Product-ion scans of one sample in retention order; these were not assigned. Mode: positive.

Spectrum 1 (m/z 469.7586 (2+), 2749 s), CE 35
166.0704|75
244.0159|39
287.1643|48
304.2720|147
305.2457|45
313.1701|222
322.2131|106
339.1323|168
357.3225|39
424.1504|176
437.7208|79
451.5376|134
452.1634|999
453.2694|102
460.9109|143
582.4796|330
608.4337|444
626.4836|42
695.6268|101
755.4882|695
756.5693|51
773.5949|98

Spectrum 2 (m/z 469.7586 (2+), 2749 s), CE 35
166.0462|77
304.2064|110
311.0794|62
313.1435|176
322.3464|70
339.0202|302
348.5119|46
357.1854|50
424.1014|239
425.1587|48
437.9109|72
452.1382|999
453.2674|136
461.0204|347
582.4435|298
583.5263|117
608.4324|326
609.4725|118
695.5560|78
755.4742|529
756.5152|203
773.5065|62

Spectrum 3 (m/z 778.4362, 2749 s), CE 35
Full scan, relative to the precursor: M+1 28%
353.1937|30
390.1312|31
406.2712|35
484.2217|26
501.1840|62
516.1382|35
519.1382|22
534.2984|133
602.3449|36
612.2921|36
619.3781|121
629.2493|126
630.2294|158
647.3298|999
728.6843|24
760.5103|127
761.4927|46

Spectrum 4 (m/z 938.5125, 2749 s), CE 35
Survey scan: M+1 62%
339.0182|25
357.1875|22
452.2689|35
598.3354|24
608.4928|27
609.4435|23
626.4640|226
695.6277|35
728.5242|23
738.4367|22
739.5681|25
745.5206|82
755.5696|21
756.6200|38
773.4874|148
791.5230|151
792.4991|34
809.5684|467
817.4103|25
903.6353|25
920.5782|999
921.5582|182

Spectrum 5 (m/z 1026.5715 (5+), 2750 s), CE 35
828.4928|208
851.5963|222
1002.3505|272
1168.8577|113
1180.9316|150
1845.8932|146
1894.1482|205
1915.6786|999
1923.6254|143
1925.9047|122
1942.1464|135
1945.8864|329
1947.8367|195
1948.7606|121
1950.2186|135
1958.1803|217
1969.3705|147
1972.7325|826
1975.1564|148
1976.8083|191
1977.4709|231
1984.2976|312

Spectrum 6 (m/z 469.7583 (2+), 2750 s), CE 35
166.0424|75
259.2097|32
304.3194|124
313.2543|169
322.2718|76
339.2323|161
357.1105|67
378.0415|36
424.0294|201
434.1203|37
437.7455|103
452.0848|999
453.2689|91
460.9142|134
582.4482|313
608.4478|360
609.4959|48
626.5199|55
695.4756|77
755.4771|601
756.4254|61
773.4901|76

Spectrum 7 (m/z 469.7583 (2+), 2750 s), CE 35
166.0273|97
287.1967|37
304.2287|97
313.1966|194
322.3028|96
339.0625|217
357.1094|43
423.4972|44
424.1113|175
437.8807|75
452.1635|999
453.1695|185
460.9565|349
582.4562|334
583.4898|77
608.4691|335
609.5350|67
626.5920|45
695.5197|104
755.4661|560
756.5172|221
773.5759|85

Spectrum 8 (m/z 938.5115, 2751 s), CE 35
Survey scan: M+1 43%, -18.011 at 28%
339.1050|31
452.3079|29
608.4734|41
626.4893|164
695.5693|31
745.6348|78
756.5527|36
773.4673|137
791.5666|112
792.5402|40
809.6587|465
903.4833|25
920.5843|999
921.5314|154

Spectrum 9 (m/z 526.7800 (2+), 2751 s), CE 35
244.0733|181
313.1738|268
370.8090|80
430.4158|119
435.7076|78
444.2447|204
469.4103|449
471.2386|376
504.0639|184
509.1976|263
518.2181|461
567.3510|77
582.4542|632
583.7243|108
584.4573|183
695.5748|236
740.4737|999
741.5911|79
809.5980|690
887.5650|590
888.5732|81
948.6832|115

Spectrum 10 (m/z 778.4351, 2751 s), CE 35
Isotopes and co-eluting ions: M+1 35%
353.0470|24
405.0424|20
406.2878|31
501.2264|39
502.4948|33
516.0221|50
519.4056|25
534.3057|109
583.9345|22
602.3384|35
612.2304|44
619.4515|111
629.2143|83
630.3396|213
647.3491|999
682.4462|23
728.7902|25
732.5082|26
760.5060|130
761.5370|26

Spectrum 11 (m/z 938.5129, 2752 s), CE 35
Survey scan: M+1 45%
357.2408|25
452.2816|29
608.4568|37
626.4536|184
695.4838|40
745.5246|74
755.4797|22
756.5966|33
773.4846|125
791.5696|153
792.5312|33
809.5850|483
903.5287|25
920.5682|999
921.6187|140

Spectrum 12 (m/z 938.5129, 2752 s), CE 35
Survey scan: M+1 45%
339.1475|37
357.0955|28
452.1860|41
608.4418|31
609.4055|30
626.4869|189
627.5263|57
695.6230|34
745.5773|78
746.6439|38
756.5631|50
773.5081|165
774.5588|78
791.5335|141
792.6135|98
809.5611|468
810.5811|228
903.5346|35
904.6615|26
920.5855|999
921.6015|736
922.6217|79

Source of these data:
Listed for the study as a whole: food metagenome, blank sample
Acquired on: LTQ-FT (Thermo Fisher Scientific)
Sample: organism: food metagenome; food: Cheeses (processed)
Title: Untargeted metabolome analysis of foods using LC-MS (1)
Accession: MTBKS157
